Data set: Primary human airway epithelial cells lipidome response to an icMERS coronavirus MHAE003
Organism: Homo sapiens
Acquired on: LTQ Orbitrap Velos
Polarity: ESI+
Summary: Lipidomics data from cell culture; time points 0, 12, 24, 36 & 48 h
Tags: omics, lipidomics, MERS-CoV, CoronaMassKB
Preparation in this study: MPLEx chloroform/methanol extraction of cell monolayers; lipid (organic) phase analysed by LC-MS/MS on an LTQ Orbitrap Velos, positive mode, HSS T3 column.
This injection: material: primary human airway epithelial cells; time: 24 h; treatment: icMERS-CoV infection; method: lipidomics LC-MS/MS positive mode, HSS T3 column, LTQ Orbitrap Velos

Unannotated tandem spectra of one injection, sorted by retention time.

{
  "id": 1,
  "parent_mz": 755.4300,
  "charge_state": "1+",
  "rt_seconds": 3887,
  "mz": [379.3769,738.4701,380.4160,737.7373,363.3902,361.4362,364.2681,341.9489,391.3934,340.0105,362.3686,392.4376,365.3411,736.5686,340.9903,695.5675,390.3839,698.6418],
  "relInt": [100.0,73.9,69.6,52.7,35.4,33.0,25.9,25.6,22.1,18.9,18.0,17.7,17.0,14.1,12.3,7.7,6.4,6.4]
}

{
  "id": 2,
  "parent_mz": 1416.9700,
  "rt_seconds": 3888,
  "mz": [870.6085,851.5580,843.4988,825.5677,844.7242,1057.8792,852.6749,853.9733,573.5135,869.7214,1399.1722,1161.8203,1376.8947,1027.0793,826.5280,792.8165,715.6901,773.6494],
  "relInt": [100.0,89.9,88.4,57.8,56.7,54.6,51.2,34.4,30.6,27.0,27.0,24.5,22.7,22.6,22.1,21.8,20.3,20.2]
}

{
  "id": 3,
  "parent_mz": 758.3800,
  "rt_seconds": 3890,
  "mz": [184.0525,364.3024,392.3383,740.7903,395.4013,739.8765,367.3959,420.4398,390.3361,617.7903,393.3497,503.2372,365.2611,281.0885,391.3069,698.5656],
  "relInt": [100.0,80.3,42.2,34.0,29.8,16.4,12.4,8.7,6.6,6.6,6.6,6.2,5.5,5.5,4.5,4.1]
}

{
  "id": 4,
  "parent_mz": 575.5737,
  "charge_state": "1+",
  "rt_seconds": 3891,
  "mz": [557.6848,351.3898,323.3212,393.4174,365.3987,309.3193,407.4160,281.2326,337.4085,491.5861,435.4838,267.2502,519.6088,449.5034,379.4182,295.2872,421.4677,253.2555],
  "relInt": [100.0,18.1,17.5,17.4,16.6,16.6,15.8,14.7,14.5,13.9,13.7,13.6,13.6,13.3,13.0,11.9,11.4,11.3]
}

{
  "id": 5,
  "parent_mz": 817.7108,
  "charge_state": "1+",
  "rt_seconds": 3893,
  "mz": [184.0914,185.0765,800.8361,633.7518],
  "relInt": [100.0,14.2,13.3,6.0]
}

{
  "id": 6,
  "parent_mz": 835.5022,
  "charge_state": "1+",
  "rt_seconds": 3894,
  "mz": [292.2990,264.2676,652.5986,293.3024,184.0727,146.9812,265.2711,280.2989,310.3097,748.4940,282.2784,278.2845,185.0760,311.3128,281.3021,95.0856],
  "relInt": [100.0,59.3,59.3,54.8,37.9,25.4,22.8,12.5,9.9,8.6,6.8,6.6,5.7,4.9,4.2,4.2]
}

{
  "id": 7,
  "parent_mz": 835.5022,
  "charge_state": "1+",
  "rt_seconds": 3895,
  "mz": [776.6816,655.7576,654.8019,292.3015,673.7513,672.7377,293.3063,817.8877,264.2804,748.6514,657.7841,652.7441,656.8003,184.0673],
  "relInt": [100.0,48.1,37.6,26.1,20.3,11.9,9.2,8.7,7.7,7.6,7.2,5.9,4.6,4.3]
}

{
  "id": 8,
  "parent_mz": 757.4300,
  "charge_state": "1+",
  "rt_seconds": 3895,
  "mz": [739.8652,740.6268,380.4653,365.3934,393.4026,382.4350,362.4174,697.7086,379.4037,364.3725,390.3988,392.3258,363.4464,738.9116,394.4075,184.1007,361.3651,391.4735],
  "relInt": [100.0,67.4,59.3,36.0,26.4,22.9,22.7,22.6,21.1,19.5,19.3,18.9,18.1,17.3,14.5,13.5,12.9,12.4]
}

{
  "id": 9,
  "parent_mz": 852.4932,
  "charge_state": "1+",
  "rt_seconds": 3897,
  "mz": [711.7336,793.7489,792.7990,184.0496,834.9028,809.7560,833.9406,712.4303,808.9630],
  "relInt": [100.0,22.1,16.1,11.0,10.5,7.9,5.2,4.5,4.5]
}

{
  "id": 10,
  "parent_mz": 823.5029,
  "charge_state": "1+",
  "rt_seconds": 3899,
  "mz": [764.7461,806.5179,805.8203,780.8149,640.7567,763.7130,549.5460,184.0366,682.7357,804.9766,643.7965,778.7971,660.8319,524.5857,699.7115,522.5081],
  "relInt": [100.0,35.6,27.8,15.2,12.1,10.3,9.8,8.7,8.4,7.4,6.8,6.1,4.8,4.4,4.0,4.0]
}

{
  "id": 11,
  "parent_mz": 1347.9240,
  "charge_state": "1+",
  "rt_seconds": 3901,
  "mz": [1347.9338,1226.2740,1228.8135,1122.1256,795.4247,1263.7524,793.2122,674.5885,640.7627,1217.7322,1313.4213,1246.8931,523.7104,1330.4675,406.4141,861.9817,1129.9681,842.8024],
  "relInt": [100.0,42.5,22.1,20.1,13.6,13.5,12.7,10.5,10.4,9.9,9.2,8.7,8.5,7.5,7.5,7.1,7.0,6.5]
}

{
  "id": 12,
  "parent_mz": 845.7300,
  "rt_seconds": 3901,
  "mz": [184.0839,660.7410,185.1060,827.8827,659.7871,186.1096],
  "relInt": [100.0,57.8,17.5,9.4,5.8,5.6]
}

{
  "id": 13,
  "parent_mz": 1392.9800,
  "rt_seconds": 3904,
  "mz": [871.7297,817.6381,818.5918,846.7061,872.5487,854.5439,853.4717,800.5336,801.5914,845.6497,844.6058,799.7135,843.5382,1375.2672,825.6429,521.6437,819.8162,1138.2483],
  "relInt": [100.0,90.6,89.1,77.0,76.2,66.5,60.6,44.5,37.9,36.0,35.5,34.8,34.7,30.1,24.6,24.0,23.2,22.6]
}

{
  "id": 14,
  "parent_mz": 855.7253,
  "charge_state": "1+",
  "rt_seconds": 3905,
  "mz": [714.7373,183.9939,837.8588,796.7349,715.3726,713.7446],
  "relInt": [100.0,62.6,25.5,25.4,6.4,6.2]
}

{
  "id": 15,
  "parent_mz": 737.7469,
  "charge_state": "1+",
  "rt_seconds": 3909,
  "mz": [481.4347,719.7539,702.6693,720.7107,681.8108,705.7883,551.5463,677.7161,650.8230,185.1249,184.1457,679.1196,718.8120,655.6978,482.1677,691.9878,640.8177,597.6553],
  "relInt": [100.0,49.0,46.2,30.6,29.9,17.2,16.6,9.1,7.8,7.1,6.9,5.7,5.7,5.7,5.2,4.8,4.7,4.6]
}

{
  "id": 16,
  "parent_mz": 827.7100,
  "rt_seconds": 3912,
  "mz": [184.0292,809.8718,686.8612,571.6871,575.5776,599.6560,768.8906,184.9152,573.6049,810.7013,771.7495,543.6874,687.8693,525.5458,769.9276,795.8304,497.6031],
  "relInt": [100.0,73.5,44.6,19.4,13.5,12.3,11.1,10.3,8.4,6.0,5.1,5.1,4.8,4.6,4.3,4.1,4.1]
}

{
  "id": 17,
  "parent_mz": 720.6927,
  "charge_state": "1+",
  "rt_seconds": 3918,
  "mz": [702.8364,184.0788,662.7731,703.8525,644.7765,579.6453,685.8344,423.4721,705.7712,601.7646,451.3272,701.9639,421.4676,577.5120,450.2751,662.1382,605.7542,684.8557],
  "relInt": [100.0,81.5,71.9,55.9,51.1,39.9,19.8,18.9,17.6,16.8,15.7,14.3,11.3,10.6,10.0,9.5,8.3,8.0]
}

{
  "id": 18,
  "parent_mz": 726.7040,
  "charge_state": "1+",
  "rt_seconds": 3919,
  "mz": [364.3154,390.3542,708.7535,363.3716,668.7850,707.9603,709.7400,595.7726,337.3053,667.6718,666.6343,609.8669,670.7294,392.3480,585.7827,608.8395,682.7671,388.3128],
  "relInt": [100.0,61.5,53.7,38.7,27.7,22.5,15.7,10.4,10.2,9.3,8.7,8.1,8.0,7.8,6.9,5.8,5.6,5.4]
}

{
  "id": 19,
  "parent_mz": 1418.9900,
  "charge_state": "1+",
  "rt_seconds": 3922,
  "mz": [844.5139,843.5546,872.6371,871.4761,826.5486,854.6234,853.5621,825.6028,547.6301,575.6958,855.5045,1400.8580,873.5114,827.4181,845.7119,768.5581,1053.0657,1346.2754],
  "relInt": [100.0,87.2,84.0,82.8,74.7,65.4,27.5,23.2,15.7,13.2,11.1,10.6,9.7,6.1,5.8,5.8,5.6,5.4]
}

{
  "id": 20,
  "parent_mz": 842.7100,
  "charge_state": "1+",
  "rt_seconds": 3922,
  "mz": [184.0290,657.6721,701.7418,824.7484,185.0652,783.8242],
  "relInt": [100.0,82.5,81.2,34.8,10.1,6.9]
}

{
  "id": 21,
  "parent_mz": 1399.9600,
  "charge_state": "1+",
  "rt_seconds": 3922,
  "mz": [824.6080,851.6415,852.6719,822.6088,850.5330,823.7130,549.6296,577.6682,853.6216,825.5908,548.5990,576.6569,821.6899,1382.4329,578.8309,547.5511,575.6375,682.8375],
  "relInt": [100.0,85.2,66.2,64.0,61.2,55.1,44.5,43.3,30.3,29.6,27.8,26.0,20.2,13.1,12.9,12.6,9.8,8.9]
}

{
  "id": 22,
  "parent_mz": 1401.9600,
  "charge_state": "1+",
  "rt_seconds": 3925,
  "mz": [1384.4309,639.9160,1357.9108,853.6891,827.5576,837.6055,578.6841,1380.6040,520.5107,1051.7545,933.6321,1383.4652,791.8608,799.5576,852.7092,823.8956,1356.3298,577.7531],
  "relInt": [100.0,98.6,85.6,74.4,57.8,48.1,47.4,46.3,45.0,44.2,43.8,42.6,40.5,37.3,34.7,33.1,32.7,31.3]
}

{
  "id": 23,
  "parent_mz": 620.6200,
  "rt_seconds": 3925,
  "mz": [265.2711,264.2678,266.2744,283.2817,282.2783,602.6156,253.2711,284.2846,252.2681],
  "relInt": [100.0,71.4,38.7,20.5,15.6,11.9,11.3,8.5,8.2]
}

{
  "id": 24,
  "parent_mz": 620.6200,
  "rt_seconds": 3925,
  "mz": [602.7109,265.2696,264.2970,266.2584,590.7194,601.8124,603.3967,283.2863],
  "relInt": [100.0,44.4,29.2,17.0,16.0,15.8,4.9,4.1]
}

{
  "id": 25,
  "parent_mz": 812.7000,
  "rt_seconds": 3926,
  "mz": [390.2978,423.4360,794.7758,184.0344,392.2968,418.3409],
  "relInt": [100.0,40.6,19.3,6.3,5.3,5.0]
}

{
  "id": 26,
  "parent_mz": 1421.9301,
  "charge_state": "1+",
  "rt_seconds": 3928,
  "mz": [274.9684,575.5012,573.4857,601.5168,547.4706,256.9577,95.0853,237.2204],
  "relInt": [100.0,32.9,32.2,13.6,13.3,10.3,4.8,4.7]
}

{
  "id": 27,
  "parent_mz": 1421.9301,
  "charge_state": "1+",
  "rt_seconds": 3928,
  "mz": [849.5861,847.5870,875.6063,573.5823,575.6212,821.5641,601.6115,547.5392,831.5414,848.5977,829.6166],
  "relInt": [100.0,98.5,39.7,33.0,32.7,32.5,16.2,14.6,4.9,4.6,4.3]
}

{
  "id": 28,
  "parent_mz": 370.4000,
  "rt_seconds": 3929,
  "mz": [300.3525,301.0073],
  "relInt": [100.0,6.8]
}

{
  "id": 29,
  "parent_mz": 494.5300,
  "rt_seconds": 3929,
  "mz": [476.5467,439.2382,475.5744,420.4603,436.4977,255.0703],
  "relInt": [100.0,88.5,16.5,8.7,6.8,5.7]
}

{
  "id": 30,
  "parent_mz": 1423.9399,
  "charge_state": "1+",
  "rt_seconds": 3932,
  "mz": [274.9683,575.4974,576.5037,574.4893,573.4850,275.9713,577.5070,256.9576,548.4729,602.5208,547.4702,276.9727,95.0853,135.1162],
  "relInt": [100.0,20.2,18.0,17.6,11.9,9.9,9.3,8.7,7.3,7.1,6.0,4.9,4.4,4.2]
}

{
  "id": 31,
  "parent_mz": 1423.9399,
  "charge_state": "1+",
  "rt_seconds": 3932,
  "mz": [849.6127,848.6168,850.6158,847.6024,851.6080,876.6417,575.6212,576.6210,574.5963,822.5734,573.6071,875.6259,821.5460,877.6227,602.6750,823.5785,577.6356,547.6527],
  "relInt": [100.0,91.0,90.3,57.7,42.4,38.5,35.1,32.4,30.2,29.2,27.5,19.4,19.2,17.3,14.6,14.5,11.6,10.1]
}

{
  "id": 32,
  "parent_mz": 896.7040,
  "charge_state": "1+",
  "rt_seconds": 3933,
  "mz": [184.0465,711.7451,878.9396,809.7548,689.8380,878.0018,632.5883,614.6615,837.8789],
  "relInt": [100.0,26.7,19.2,8.1,6.7,5.7,5.7,4.4,4.2]
}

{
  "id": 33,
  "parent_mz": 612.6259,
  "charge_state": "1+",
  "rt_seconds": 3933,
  "mz": [264.2360,357.0765,594.7448,356.0876,355.0895,593.7318,595.6052,191.1082,577.7127,529.6630,547.6815,579.2886,262.1974,151.0547,559.5837,283.2252,193.1808,524.7109],
  "relInt": [100.0,82.2,67.1,42.6,40.5,20.8,18.9,18.1,15.5,10.5,10.1,9.9,9.6,7.7,7.0,7.0,6.5,5.7]
}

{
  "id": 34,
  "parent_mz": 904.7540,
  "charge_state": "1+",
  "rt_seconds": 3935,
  "mz": [853.8687,869.8900,886.9258,851.8174,887.8545,605.5372,575.6036,615.4919,631.6405,587.5953,577.6135,613.6741,870.9645,603.6821,491.4696,755.8571,886.1987,633.7053],
  "relInt": [100.0,97.8,61.4,42.3,36.5,28.6,20.0,19.2,18.6,14.9,12.3,10.0,9.4,9.1,8.6,7.8,7.0,7.0]
}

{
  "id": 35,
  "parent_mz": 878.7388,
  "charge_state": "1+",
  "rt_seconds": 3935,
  "mz": [819.7856,843.8932,860.8795,827.8101,605.6683,577.7075,825.8800,737.8892,861.8666,549.6465,818.6532,551.6808,587.6156,820.9644,615.5967,575.6523,695.7664,604.5813],
  "relInt": [100.0,80.6,66.8,49.0,42.9,30.6,28.9,25.6,19.6,17.8,16.1,16.1,16.0,15.2,12.9,12.4,12.3,11.8]
}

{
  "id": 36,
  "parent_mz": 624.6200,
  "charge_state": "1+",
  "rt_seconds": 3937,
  "mz": [606.7299,605.8771,284.3287,588.7455,302.3230,607.6249,300.3660],
  "relInt": [100.0,10.7,7.5,6.8,6.5,5.1,4.4]
}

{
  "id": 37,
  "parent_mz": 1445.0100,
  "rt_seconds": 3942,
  "mz": [870.6960,869.6453,871.5891,872.5736,854.6869,851.6458,852.6127,897.7234,853.6401,898.6934,844.5472,1427.0176,825.5829,843.7108,576.5858,826.6846,879.6187,1191.0463],
  "relInt": [100.0,87.5,80.8,58.9,54.9,53.4,48.9,47.2,46.7,38.7,32.2,24.2,17.1,16.5,14.4,13.6,10.9,10.7]
}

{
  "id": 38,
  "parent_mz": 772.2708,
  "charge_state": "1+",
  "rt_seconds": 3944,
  "mz": [221.0837,184.0727,225.0422,239.0942,149.0444,299.0608,281.0503,167.0549,295.1023,355.0688,369.1209,313.1126,227.0213,285.0087,631.5623],
  "relInt": [100.0,95.4,94.5,74.9,62.6,57.9,28.8,28.5,24.7,12.1,9.0,5.5,5.5,5.2,4.2]
}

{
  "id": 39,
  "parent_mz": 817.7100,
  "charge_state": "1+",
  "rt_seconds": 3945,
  "mz": [184.0400,632.6906,799.8242,676.7333,184.9092],
  "relInt": [100.0,18.8,14.4,10.4,6.2]
}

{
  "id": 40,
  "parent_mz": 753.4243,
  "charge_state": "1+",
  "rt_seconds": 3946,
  "mz": [379.4130,736.6261,340.0258,735.8578,697.6489,390.3477,734.9426,606.8775,696.8014,709.7209,391.3558,710.6794],
  "relInt": [100.0,33.8,17.9,15.7,14.0,12.6,10.1,9.3,8.9,6.1,5.9,5.2]
}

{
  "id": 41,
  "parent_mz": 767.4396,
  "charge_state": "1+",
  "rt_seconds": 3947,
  "mz": [393.3861,750.5208,749.7710,711.6871,340.0326,748.7557,723.6968,707.7238,626.6302],
  "relInt": [100.0,28.6,27.0,15.4,14.2,8.8,5.6,4.7,4.3]
}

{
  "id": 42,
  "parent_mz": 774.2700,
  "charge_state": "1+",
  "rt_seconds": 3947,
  "mz": [184.0726,221.0835,225.0421,149.0444,239.0940,299.0604,167.0548,223.0802,295.1022,226.0421,222.0839,227.0380,281.0500,301.0575,241.0908,240.0952,300.0615,297.0993],
  "relInt": [100.0,56.7,45.2,37.4,36.2,23.5,17.0,15.7,14.8,13.6,13.6,13.4,12.2,12.1,10.9,10.6,10.0,7.2]
}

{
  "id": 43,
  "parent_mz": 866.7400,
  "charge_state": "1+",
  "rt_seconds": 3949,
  "mz": [184.0726,207.9971,683.6557,146.9813,807.6445,659.5950,120.9655,681.5743,264.2672,683.5595,682.6441,661.6011],
  "relInt": [100.0,89.1,36.6,22.4,21.0,20.4,14.7,13.4,8.2,7.6,6.1,4.0]
}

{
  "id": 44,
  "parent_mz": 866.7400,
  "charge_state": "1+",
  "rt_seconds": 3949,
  "mz": [807.7637,848.8782,686.8994,681.7313,683.7974,779.7402,659.8041,725.8658,806.8853,208.0283,849.9467,768.8472,808.8419],
  "relInt": [100.0,69.4,15.8,13.4,12.6,10.5,10.2,10.2,8.1,6.5,6.3,4.5,4.1]
}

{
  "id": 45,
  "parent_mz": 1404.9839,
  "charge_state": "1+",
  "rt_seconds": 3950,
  "mz": [1376.8435,1282.3464,1170.4066,1386.2634,715.9435,1039.9098,843.6842,1326.5803,1389.0867,577.5923,1359.2504,857.7273,746.7384,842.9574,918.9080,491.5108,1202.1918,798.0447],
  "relInt": [100.0,83.0,46.0,41.4,38.1,38.0,34.8,31.1,30.4,30.3,30.2,29.3,27.1,25.4,19.9,19.7,18.9,17.8]
}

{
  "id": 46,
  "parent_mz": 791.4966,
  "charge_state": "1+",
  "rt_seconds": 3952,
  "mz": [436.4970,607.7858,435.4694,774.9982,322.0701,775.6635,668.8834,606.6988,774.0605,605.7181,323.0747],
  "relInt": [100.0,37.9,29.9,25.5,18.6,16.2,13.6,9.0,5.6,5.2,4.6]
}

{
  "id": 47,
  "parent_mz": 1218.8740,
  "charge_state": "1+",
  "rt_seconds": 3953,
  "mz": [561.6807,1201.3323,632.6697,1057.1680,589.7111,618.6898,559.8131,658.6723,590.6846,927.8458,732.9486,641.5914,1159.1211,587.7690,1183.4971,498.4339,1050.8578,1163.3872],
  "relInt": [100.0,56.4,44.0,43.8,38.9,36.7,34.6,34.6,28.7,25.8,25.0,24.5,23.3,23.2,22.8,20.9,20.6,19.5]
}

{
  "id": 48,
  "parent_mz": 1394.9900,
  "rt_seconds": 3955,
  "mz": [821.5482,848.5651,822.5969,847.7085,548.5267,805.0277,850.6295,845.5707,547.7895,820.6638,846.4067,828.6373,825.5546,766.7167,795.5293,791.4025,818.5176,790.6302],
  "relInt": [100.0,84.0,59.3,50.8,44.4,32.6,29.5,26.1,25.4,24.5,21.0,20.4,20.1,19.3,17.0,17.0,15.6,15.4]
}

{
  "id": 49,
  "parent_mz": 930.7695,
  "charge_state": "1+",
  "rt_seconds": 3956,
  "mz": [895.8893,879.8481,631.5953,912.9282,913.8804,877.9106,603.6780,613.6508,575.5438,912.0831,894.9274,615.6199,659.7367,896.9758,872.8613,601.7515,641.6964,629.5728],
  "relInt": [100.0,97.1,79.1,74.2,40.4,32.3,29.5,18.8,16.3,12.3,12.1,10.2,8.5,8.3,8.1,7.8,7.0,6.5]
}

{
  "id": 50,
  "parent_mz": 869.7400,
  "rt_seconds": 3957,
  "mz": [184.0018,851.8673,684.8276,810.8776,613.6583,615.6921,340.0763],
  "relInt": [100.0,58.3,10.6,7.1,6.6,5.9,5.5]
}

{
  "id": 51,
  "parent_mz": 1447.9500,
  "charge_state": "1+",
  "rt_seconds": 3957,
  "mz": [875.5803,847.5635,873.5920,849.5205,601.5950,573.5392,575.5433,599.6639,872.6042,871.6730,901.6550,854.5582,821.5492,855.6611,857.6833,547.6498,874.6919,853.5740],
  "relInt": [100.0,98.5,79.2,68.9,36.3,35.5,26.6,24.2,12.6,10.4,9.9,8.3,7.9,7.2,7.2,5.2,5.2,5.1]
}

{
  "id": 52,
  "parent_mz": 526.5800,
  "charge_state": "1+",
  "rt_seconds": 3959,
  "mz": [507.7870,508.7267],
  "relInt": [100.0,9.9]
}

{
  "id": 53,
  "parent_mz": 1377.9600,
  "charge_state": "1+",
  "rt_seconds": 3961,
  "mz": [1360.3239,1316.5349,778.4498,1359.5948,1112.5624,1333.8130,752.8737,1107.0045,1346.0740,1318.2465,749.8079,1306.7469,1147.6641,728.5471,688.7725,1302.0890,819.8666,820.7385],
  "relInt": [100.0,55.4,54.3,54.0,48.8,44.1,41.0,38.2,37.8,35.5,34.5,30.8,29.9,26.6,22.9,22.6,22.1,21.7]
}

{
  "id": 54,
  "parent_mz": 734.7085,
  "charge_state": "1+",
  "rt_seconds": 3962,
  "mz": [184.1051,676.8396,519.5605,658.7798,717.7780,716.7920,463.4700,491.5486,437.4914,699.9022,547.6003,465.4897,573.6510,699.2659,715.8351,435.5178,545.6643,702.8955],
  "relInt": [100.0,45.5,33.6,31.2,30.0,28.3,20.4,18.7,17.7,12.2,11.7,11.4,10.3,8.0,8.0,7.2,6.8,6.4]
}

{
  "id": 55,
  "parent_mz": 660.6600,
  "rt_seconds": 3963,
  "mz": [642.7971,641.8290,293.3393,265.3096,264.3033,292.3437,630.7961,629.7990,294.3499],
  "relInt": [100.0,50.4,25.4,23.6,20.8,20.8,15.8,8.6,8.2]
}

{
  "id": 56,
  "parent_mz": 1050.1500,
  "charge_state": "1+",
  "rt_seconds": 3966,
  "mz": [525.5789,524.5753,526.5822],
  "relInt": [100.0,50.6,50.2]
}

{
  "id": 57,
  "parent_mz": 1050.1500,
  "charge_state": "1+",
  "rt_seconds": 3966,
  "mz": [525.7009,524.7438,526.6642],
  "relInt": [100.0,55.8,46.8]
}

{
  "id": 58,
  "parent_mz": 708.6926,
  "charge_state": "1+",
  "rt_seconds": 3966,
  "mz": [690.7650,439.4207,650.7717,691.7960,467.4763,465.5596,493.5889,632.7615,689.8528,409.4575,437.5159,672.8809,463.4239,519.5370,652.5468,651.6776,491.4984,411.4851],
  "relInt": [100.0,34.9,19.7,18.9,18.6,13.3,11.2,9.8,8.3,7.7,7.4,7.3,6.5,5.9,5.9,5.9,5.5,5.0]
}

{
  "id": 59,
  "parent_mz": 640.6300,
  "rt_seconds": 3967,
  "mz": [264.2968,622.7819,292.3365,621.7943,264.9871,412.4799],
  "relInt": [100.0,43.3,42.4,7.3,5.7,4.7]
}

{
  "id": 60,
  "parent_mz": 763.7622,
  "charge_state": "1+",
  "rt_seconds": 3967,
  "mz": [184.0725,185.0762,186.0768],
  "relInt": [100.0,20.9,10.8]
}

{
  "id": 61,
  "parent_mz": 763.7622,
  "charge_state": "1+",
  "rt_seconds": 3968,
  "mz": [578.6156,184.0347,745.7759,622.7065,746.7463,708.6504,185.0060,676.8379,186.0701,525.6681,527.7900,705.8497,577.6678,658.7892,703.5408,728.8622,747.7037,526.7919],
  "relInt": [100.0,61.4,59.7,48.4,46.9,31.2,25.5,21.8,15.1,13.0,12.9,12.5,11.9,11.5,11.4,11.4,10.6,9.8]
}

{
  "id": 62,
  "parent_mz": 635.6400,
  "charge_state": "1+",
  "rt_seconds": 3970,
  "mz": [265.2710,266.2743,264.2676,617.6378,268.2989,283.2816,635.6420,269.3024,284.2846,267.2778,253.2709,282.2781,252.2676,254.2740,293.3024],
  "relInt": [100.0,65.4,52.2,24.7,23.0,21.1,18.1,17.0,15.5,14.3,12.5,9.2,7.4,6.7,4.7]
}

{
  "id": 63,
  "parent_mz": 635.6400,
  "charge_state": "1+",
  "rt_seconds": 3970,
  "mz": [617.7311,265.2578,266.2563,264.2482,616.8112,605.7385,615.8051,267.2616,268.2837,618.4799],
  "relInt": [100.0,30.4,20.3,15.8,12.7,12.2,5.7,4.8,4.5,4.4]
}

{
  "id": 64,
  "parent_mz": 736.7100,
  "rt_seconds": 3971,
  "mz": [701.7073,718.8024,719.7477,678.7678,184.1309,676.6592,614.8208,184.9999,466.5167,660.8182,493.5882,492.4760,521.5690,700.8269,680.7424,437.4486,673.8303,717.8229],
  "relInt": [100.0,98.1,90.1,36.6,35.6,19.9,16.0,13.8,13.7,13.3,10.9,10.7,10.6,10.5,9.2,8.9,8.9,7.7]
}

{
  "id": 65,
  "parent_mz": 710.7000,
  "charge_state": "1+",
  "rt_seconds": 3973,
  "mz": [654.6046,692.7933,691.8098,652.7939,634.8186,653.7117,693.7799,441.5201,440.4900,483.5569,674.9313,675.7532,651.7743,439.5109,598.6990,437.4838,523.7173,655.4891],
  "relInt": [100.0,66.2,32.9,25.4,21.4,21.0,11.9,10.0,8.7,8.1,7.7,7.0,6.6,5.5,5.1,4.9,4.7,4.0]
}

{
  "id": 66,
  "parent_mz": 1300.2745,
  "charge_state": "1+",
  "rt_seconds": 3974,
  "mz": [1282.1410,1300.2881,1282.9973,1043.8291,1060.1051,599.7849,697.8501,1241.6927,688.8187,1138.2343,922.6320,1028.9658,1048.2103,1171.9589,712.5240,774.7664,800.0408,741.5509],
  "relInt": [100.0,77.8,75.5,49.5,46.9,46.6,41.9,38.6,38.4,36.1,35.0,33.7,33.6,28.1,27.6,25.3,25.2,24.0]
}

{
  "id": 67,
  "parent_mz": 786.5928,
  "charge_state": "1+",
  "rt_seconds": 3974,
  "mz": [184.0211,392.3555,364.2677,768.8065,423.4311,395.3878,390.3382,767.8455],
  "relInt": [100.0,30.0,29.6,19.5,16.1,9.2,7.4,6.7]
}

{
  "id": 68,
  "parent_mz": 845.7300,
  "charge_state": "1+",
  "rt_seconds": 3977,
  "mz": [184.0927,660.7341,827.8832,185.0530,186.0043,659.7164,827.1993],
  "relInt": [100.0,63.0,40.3,26.0,9.2,7.0,4.3]
}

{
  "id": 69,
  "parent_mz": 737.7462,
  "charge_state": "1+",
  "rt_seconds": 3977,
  "mz": [720.7574,721.7422,703.7665,682.6841,702.6875,651.6394,680.5992,681.7125,678.8112,695.5851,597.6196,390.3200,662.7146,439.4670,633.7832,482.5723],
  "relInt": [100.0,35.0,25.3,23.8,15.0,9.5,7.3,7.1,6.6,6.5,5.7,5.1,4.9,4.7,4.2,4.2]
}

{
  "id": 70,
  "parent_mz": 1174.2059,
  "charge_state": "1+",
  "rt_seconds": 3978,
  "mz": [650.7891,1156.2710,1157.3519,524.6202,687.7434,779.8712,921.7003,571.5042,560.4312,1139.2677,569.5991,612.5933,668.9097,594.7419,688.8071,573.6003,1062.3977,686.8589],
  "relInt": [100.0,16.1,11.2,9.1,9.0,8.1,8.1,7.4,7.3,7.2,6.7,6.5,6.4,6.3,6.1,5.8,5.7,5.7]
}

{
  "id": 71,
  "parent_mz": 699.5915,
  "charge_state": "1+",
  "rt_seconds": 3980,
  "mz": [429.3380,357.3138,681.7139,375.3130,680.8997,429.9536],
  "relInt": [100.0,48.2,47.5,16.2,6.7,6.2]
}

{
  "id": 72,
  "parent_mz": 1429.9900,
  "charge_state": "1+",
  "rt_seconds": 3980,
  "mz": [853.6451,576.5245,852.5444,1412.8984,577.5298,824.5380,866.8984,744.8353,1102.3080,854.7739,602.6458,1065.2190,850.4689,1412.2899,1394.5927,1172.2727,883.5486,867.8014],
  "relInt": [100.0,88.1,55.9,53.5,49.9,31.6,30.6,28.0,23.0,22.2,21.7,20.8,20.3,18.4,18.3,18.1,17.8,17.7]
}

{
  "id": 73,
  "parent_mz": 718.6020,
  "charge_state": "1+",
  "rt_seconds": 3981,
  "mz": [184.0728,524.5747,577.5174],
  "relInt": [100.0,17.0,11.4]
}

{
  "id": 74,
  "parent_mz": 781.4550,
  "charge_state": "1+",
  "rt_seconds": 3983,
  "mz": [407.4797,389.4636,764.3962,340.0616,406.7131],
  "relInt": [100.0,43.3,32.1,17.7,6.0]
}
